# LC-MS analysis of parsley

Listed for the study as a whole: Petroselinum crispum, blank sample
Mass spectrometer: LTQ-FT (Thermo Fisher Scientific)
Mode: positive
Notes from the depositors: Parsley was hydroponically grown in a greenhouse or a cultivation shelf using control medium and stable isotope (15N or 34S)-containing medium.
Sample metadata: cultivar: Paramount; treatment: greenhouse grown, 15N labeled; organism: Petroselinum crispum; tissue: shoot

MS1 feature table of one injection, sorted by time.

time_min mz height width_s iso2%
44.97 465.234 8.3e4 14 -
44.97 622.199 5.5e4 18 -
44.97 685.402 3.2e4 28 -
44.97 526.220 2.7e4 18 -
44.97 527.242 2.5e4 10 -
44.97 461.187 2.3e4 14 43
44.97 685.198 2.2e4 12 -
45.01 389.181 7.9e4 16 -
45.01 348.202 3.4e4 8 -
45.01 543.171 2.4e4 12 -
45.01 406.207 2.2e4 14 -
45.04 482.224 6.2e4 16 -
45.04 543.221 3.9e4 14 -
45.04 613.932 3.3e4 18 -
45.04 653.329 3.1e4 14 -
45.04 736.718 2.7e4 16 -
45.04 581.634 2.6e4 10 -
45.04 637.307 2.3e4 12 -
45.04 706.256 2.3e4 14 -
45.04 589.283 2.2e4 12 -
45.07 699.381 6.3e4 52 -
45.07 1026.551 4.8e4 10 -
45.07 581.622 4.0e4 20 -
45.07 526.229 3.9e4 20 -
45.07 550.323 3.5e4 12 -
45.10 650.034 3.2e4 18 -
45.10 613.922 2.9e4 24 -
45.10 537.327 2.7e4 22 -
45.10 475.218 2.5e4 22 80
45.14 476.213 9.0e4 14 -
45.14 573.294 8.1e4 14 -
45.14 629.261 7.4e4 14 -
45.14 666.410 4.2e4 12 -
45.14 636.363 3.9e4 14 -
45.14 650.043 3.5e4 31 -
45.17 585.331 1.1e5 14 -
45.17 659.308 6.7e4 14 -
45.17 581.617 3.6e4 20 -
45.17 752.262 2.8e4 14 -
45.21 648.214 5.0e4 14 -
45.21 511.145 4.7e4 14 -
45.21 485.129 3.1e4 14 -
45.21 710.418 2.4e4 14 -
45.21 391.284 2.2e4 39 -
45.28 506.224 7.2e4 17 -
45.28 697.365 3.5e4 32 -
45.31 637.141 5.2e4 16 -
45.31 701.396 4.3e4 14 -
45.34 611.161 3.0e4 26 -
45.38 569.187 3.2e4 14 -
45.38 699.281 2.5e4 26 -
45.41 520.203 8.6e4 14 -
45.41 348.202 8.1e4 18 -
45.41 430.265 2.5e4 16 -
45.41 594.352 2.5e4 12 -
45.41 581.606 2.2e4 10 -
45.45 427.160 5.2e4 16 -
45.45 425.235 5.0e4 12 -
45.45 404.228 2.2e4 16 -
45.48 505.337 3.9e4 12 -
45.48 444.186 3.3e4 16 -
45.48 523.348 2.7e4 15 -
45.51 453.116 2.5e4 14 -
45.54 865.335 1.0e5 11 -
45.54 467.285 1.0e5 13 -
45.54 882.361 3.0e4 11 -
45.54 473.202 2.9e4 17 -
45.54 771.401 2.5e4 21 -
45.58 415.160 1.1e5 19 -
45.58 862.299 1.0e5 13 -
45.58 702.262 3.1e4 11 -
45.58 678.225 2.4e4 9 -
45.60 290.087 6.0e4 13 -
45.60 451.064 3.1e4 24 -
45.60 920.340 2.5e4 13 -
45.60 663.215 2.2e4 11 -
45.63 249.061 8.6e4 20 -
45.63 661.162 8.6e4 18 -
45.63 903.315 7.8e4 15 -
45.63 739.267 7.3e4 15 -
45.63 581.633 6.7e4 11 -
45.63 526.240 6.6e4 9 -
45.63 724.230 6.0e4 13 -
45.63 650.058 5.6e4 13 -
45.63 613.946 5.1e4 26 -
45.63 690.685 4.5e4 22 -
45.63 480.479 4.0e4 34 -
45.63 736.729 3.8e4 11 -
45.63 1105.073 3.4e4 7 -
45.63 442.043 3.2e4 17 -
45.63 538.141 2.8e4 15 -
45.63 409.301 2.7e4 13 -
45.63 850.068 2.4e4 7 -
45.63 789.351 2.4e4 9 -
45.63 1004.617 2.4e4 7 -
45.63 461.093 2.3e4 15 -
45.66 479.104 6.8e4 15 -
45.66 415.236 6.7e4 15 -
45.66 453.192 6.6e4 16 -
45.66 552.552 4.1e4 28 -
45.66 437.218 3.7e4 11 -
45.66 249.059 3.6e4 22 -
45.66 525.232 2.7e4 18 -
45.66 920.904 2.2e4 26 -
45.69 555.278 8.5e4 14 -
45.69 573.167 6.3e4 13 -
45.69 613.956 6.1e4 9 -
45.69 690.696 5.7e4 18 -
45.69 432.255 5.5e4 18 -
45.69 442.052 3.9e4 11 -
45.69 377.087 3.8e4 20 -
45.69 532.333 3.6e4 18 -
45.69 565.120 3.5e4 9 -
45.69 537.145 3.4e4 14 -
45.69 488.155 3.2e4 19 -
45.69 515.124 2.9e4 16 -
45.69 519.114 2.8e4 7 -
45.69 1312.379 2.7e4 13 -
45.69 432.246 2.5e4 18 -
45.69 1227.863 2.3e4 15 -
45.69 519.134 2.3e4 13 -
45.72 487.275 1.0e5 16 -
45.72 526.248 8.7e4 7 -
45.72 488.167 8.3e4 20 -
45.72 581.641 8.3e4 7 -
45.72 471.141 7.7e4 18 -
45.72 534.337 6.9e4 14 -
45.72 480.488 5.1e4 11 -
45.72 629.358 4.6e4 15 -
45.72 1381.335 4.6e4 15 -
45.72 1105.083 3.7e4 15 -
45.72 436.218 3.5e4 20 -
45.72 409.306 3.3e4 17 -
45.72 349.118 3.1e4 11 -
45.72 471.130 2.9e4 19 -
45.72 861.252 2.9e4 13 -
45.72 803.210 2.8e4 14 -
45.72 1295.356 2.7e4 13 -
45.72 1004.625 2.6e4 13 -
45.72 381.078 2.4e4 13 -
45.72 1370.424 2.3e4 15 -
45.75 271.081 8.9e4 13 -
45.75 562.380 7.3e4 16 -
45.75 631.209 6.7e4 14 -
45.75 509.106 5.9e4 20 -
45.75 395.097 4.7e4 18 -
45.75 595.188 3.8e4 11 -
45.75 819.260 3.5e4 9 -
45.75 341.138 3.1e4 11 -
45.75 493.132 2.8e4 18 -
45.75 1353.398 2.2e4 11 -
45.79 617.321 9.3e4 13 -
45.79 433.113 6.4e4 7 -
45.79 650.044 5.1e4 42 -
45.79 613.936 4.1e4 46 -
45.79 361.095 3.5e4 13 -
45.79 552.544 3.4e4 38 -
45.79 577.177 2.9e4 11 -
45.79 850.051 2.8e4 13 -
45.79 307.094 2.7e4 16 -
45.82 581.618 5.8e4 11 -
45.82 526.226 5.6e4 7 -
45.82 696.439 5.0e4 13 -
45.82 650.040 4.7e4 13 -
45.82 458.166 3.9e4 28 -
45.82 690.665 3.7e4 8 -
45.82 480.470 3.7e4 13 -
45.82 680.390 3.7e4 13 -
45.82 736.715 3.5e4 15 -
45.82 552.537 3.5e4 17 -
45.82 673.288 3.2e4 9 -
45.82 553.287 2.8e4 19 -
45.82 789.338 2.5e4 11 -
45.85 516.208 1.0e5 22 -
45.85 652.338 3.4e4 13 -
45.85 1035.248 2.5e4 8 -
45.88 113.033 3.2e4 8 -
45.88 480.488 2.6e4 8 -
45.88 425.236 2.5e4 11 -
45.88 391.285 2.4e4 42 -
45.91 526.241 5.0e4 12 -
45.91 522.292 4.0e4 12 -
45.91 736.726 3.6e4 12 -
45.91 271.060 2.8e4 12 -
45.91 850.066 2.5e4 12 -
45.95 581.624 5.5e4 40 -
45.95 697.199 2.5e4 25 -
45.98 1129.189 4.0e4 28 -
46.01 450.198 9.8e4 20 -
46.01 566.173 6.3e4 21 -
46.01 434.174 5.5e4 21 -
46.01 581.609 5.1e4 10 -
46.01 526.219 4.7e4 11 -
46.01 650.032 4.2e4 10 -
46.01 613.919 3.9e4 18 -
46.01 736.699 3.6e4 10 -
46.01 113.033 3.5e4 10 -
46.01 271.060 3.5e4 18 -
46.01 480.462 3.0e4 16 -
46.01 552.529 2.7e4 10 -
46.01 442.026 2.3e4 16 -
46.04 1132.317 9.1e4 30 -
46.04 581.596 4.4e4 10 -
46.04 526.209 4.0e4 8 -
46.04 613.907 3.3e4 10 -
46.04 480.451 3.1e4 6 -
46.07 671.256 7.8e4 18 -
46.07 690.654 3.0e4 10 -
46.07 561.176 2.5e4 17 -
46.07 569.189 2.4e4 17 -
46.07 503.322 2.2e4 14 -
46.10 1129.242 1.1e5 30 18
46.10 183.086 3.7e4 33 -
46.14 1130.196 3.0e4 26 -
46.14 1105.046 2.5e4 49 -
46.17 482.260 3.7e4 16 -
46.17 526.230 3.7e4 33 -
46.17 183.086 3.2e4 37 -
46.17 1381.290 2.9e4 25 -
46.20 484.276 3.0e4 12 -
46.24 371.207 6.2e4 14 -
46.24 484.239 4.6e4 14 -
46.24 475.218 4.0e4 21 -
46.24 581.617 3.6e4 23 -
46.24 681.168 2.9e4 19 -
46.24 688.283 2.8e4 22 -
46.31 725.158 2.4e4 16 -
46.34 873.211 5.2e4 13 17
46.34 609.219 4.4e4 13 -
46.34 474.291 4.3e4 15 -
46.34 903.222 2.9e4 13 -
46.34 628.261 2.7e4 15 -
46.37 993.290 1.2e5 15 16
46.37 611.234 6.8e4 15 -
46.37 783.200 5.7e4 19 -
46.37 661.347 5.5e4 13 -
46.37 717.314 3.9e4 13 -
46.37 581.647 3.8e4 7 -
46.37 526.256 3.7e4 17 -
46.37 506.224 2.8e4 15 -
46.37 613.963 2.8e4 21 -
46.37 736.746 2.3e4 23 -
46.37 552.565 2.3e4 23 -
46.40 411.129 6.7e4 19 -
46.40 534.350 3.9e4 11 -
46.40 803.241 3.4e4 13 -
46.40 857.274 2.5e4 13 -
46.40 771.403 2.3e4 43 -
46.40 477.283 2.2e4 11 -
46.43 467.286 4.4e4 17 -
46.43 581.631 4.2e4 13 -
46.43 503.192 4.1e4 13 -
46.43 677.194 2.7e4 11 -
46.46 462.234 4.2e4 15 -
46.46 526.239 4.1e4 11 -
46.46 650.058 3.8e4 7 -
46.46 874.300 3.5e4 15 -
46.46 613.941 3.0e4 23 -
46.46 480.479 2.9e4 11 -
46.46 736.729 2.8e4 17 -
46.46 401.181 2.6e4 15 -
46.46 552.550 2.4e4 11 -
46.46 1105.072 2.2e4 6 -
46.49 599.305 8.0e4 13 -
46.49 463.124 3.8e4 15 -
46.49 606.407 3.8e4 15 -
46.49 436.218 3.8e4 23 -
46.49 883.253 2.6e4 15 -
46.49 650.078 2.4e4 10 -
46.49 1381.357 2.2e4 19 -
46.49 578.345 2.2e4 17 -
46.52 459.263 7.3e4 15 -
46.52 1023.301 6.2e4 14 -
46.52 699.282 5.4e4 21 -
46.52 481.245 3.9e4 15 -
46.52 503.322 2.9e4 13 -
46.56 581.616 4.5e4 14 -
46.56 476.299 4.4e4 14 80
46.56 183.086 3.7e4 23 -
46.56 613.927 3.4e4 45 -
46.56 736.707 3.0e4 22 -
46.56 690.665 2.9e4 14 -
46.59 531.302 3.3e4 16 -
46.59 1189.257 2.8e4 14 -
46.65 562.214 7.0e4 14 -
46.69 1065.312 3.4e4 14 -
46.72 307.102 9.6e4 17 -
46.72 612.251 7.2e4 12 -
46.72 699.381 3.5e4 26 -
46.72 624.229 2.2e4 17 -
46.72 933.232 2.2e4 10 -
46.76 589.192 6.0e4 16 -
46.76 425.093 3.2e4 18 -
46.76 430.135 3.0e4 19 -
46.79 770.458 6.1e4 13 -
46.79 399.215 3.9e4 15 -
46.79 903.222 2.4e4 19 -
46.86 813.210 8.5e4 15 10
46.86 845.440 4.7e4 23 -
46.86 862.466 3.6e4 15 -
46.90 1261.312 6.3e4 12 25
46.90 581.576 3.0e4 11 -
46.90 388.160 2.7e4 18 -
46.90 613.886 2.4e4 12 -
46.90 705.373 2.3e4 14 -
46.90 1381.179 2.2e4 12 -
46.90 736.656 2.2e4 10 -
46.94 508.239 4.3e4 16 -
46.94 526.205 3.4e4 30 -
46.94 650.013 3.3e4 38 -
46.94 581.588 2.9e4 17 -
46.94 1291.324 2.5e4 12 -
46.94 690.639 2.4e4 32 -
46.97 613.902 2.8e4 22 -
47.03 183.086 3.7e4 57 -
47.03 613.912 2.3e4 12 -
47.06 538.359 2.9e4 14 -
47.06 503.322 2.4e4 16 -
47.06 553.286 2.3e4 16 -
47.10 436.218 2.9e4 14 -
47.13 434.202 7.4e4 29 -
47.13 581.606 3.6e4 34 -
47.13 526.215 3.4e4 38 -
47.13 650.433 2.6e4 14 -
47.13 480.461 2.3e4 34 -
47.16 643.331 3.9e4 14 -
47.16 518.318 3.3e4 15 -
47.16 669.167 2.5e4 32 -
47.20 523.348 4.0e4 30 -
47.20 650.029 3.8e4 27 -
47.20 552.528 2.5e4 27 -
47.20 537.125 2.4e4 42 -
47.20 594.277 2.2e4 12 -
47.23 613.919 3.1e4 16 -
47.23 736.697 2.9e4 21 -
47.23 690.655 2.9e4 21 -
47.23 480.466 2.8e4 18 -
47.23 1381.261 2.5e4 32 -
47.23 1105.025 2.3e4 34 -
47.26 548.347 9.8e4 16 -
47.26 597.182 8.2e4 8 -
47.26 498.255 7.0e4 16 -
47.26 526.222 4.1e4 14 -
47.26 581.613 4.1e4 16 -
47.26 650.042 3.6e4 8 -
47.26 503.289 2.9e4 14 -
47.26 613.927 2.9e4 14 -
47.26 552.535 2.4e4 14 -
47.26 449.108 2.3e4 12 -
47.29 592.355 1.2e5 18 7
47.29 339.092 4.1e4 16 -
47.29 525.271 2.4e4 18 -
47.32 510.255 8.0e4 16 -
47.32 417.166 4.1e4 18 -
47.32 639.260 3.8e4 24 -
47.32 581.626 2.6e4 6 -
47.32 783.200 2.5e4 14 -
47.36 1245.317 4.1e4 19 -
47.39 492.245 4.7e4 20 -
47.39 183.086 2.9e4 55 -
47.39 477.140 2.6e4 19 -
47.39 736.707 2.4e4 30 -
47.43 1215.307 3.6e4 21 27
47.43 1051.258 2.6e4 15 -
47.46 476.249 5.9e4 19 -
47.46 581.592 3.2e4 11 -
47.46 613.901 2.3e4 9 -
47.53 436.218 7.0e4 21 -
47.53 667.255 4.9e4 17 -
47.53 581.582 2.6e4 15 -
47.53 526.194 2.5e4 11 -
47.60 479.119 6.9e4 25 -
47.60 593.281 3.3e4 16 -
47.60 581.616 2.5e4 10 -
47.64 1059.301 2.4e4 14 -
47.67 697.162 8.7e4 16 -
47.67 525.364 6.1e4 16 -
47.67 550.323 2.4e4 13 -
47.70 451.087 6.1e4 17 -
47.70 997.320 3.4e4 11 -
47.70 823.266 3.3e4 13 -
47.70 459.150 2.8e4 19 -
47.73 342.230 3.8e4 13 -
47.73 377.149 3.3e4 17 21
47.73 476.289 3.2e4 15 -
47.73 906.362 2.8e4 11 -
47.76 425.235 1.0e5 15 -
47.76 649.401 4.6e4 13 -
47.76 526.232 2.3e4 9 -
47.85 399.165 7.0e4 20 -
47.85 865.220 6.8e4 12 24
47.85 592.355 2.7e4 20 -
47.85 1084.267 2.3e4 20 -
47.89 737.230 9.2e4 12 -
47.89 681.271 3.7e4 15 31
47.89 828.464 3.7e4 16 -
47.89 833.346 2.5e4 14 -
47.92 682.290 3.0e4 16 -
47.92 613.963 2.6e4 14 -
47.92 480.495 2.6e4 12 -
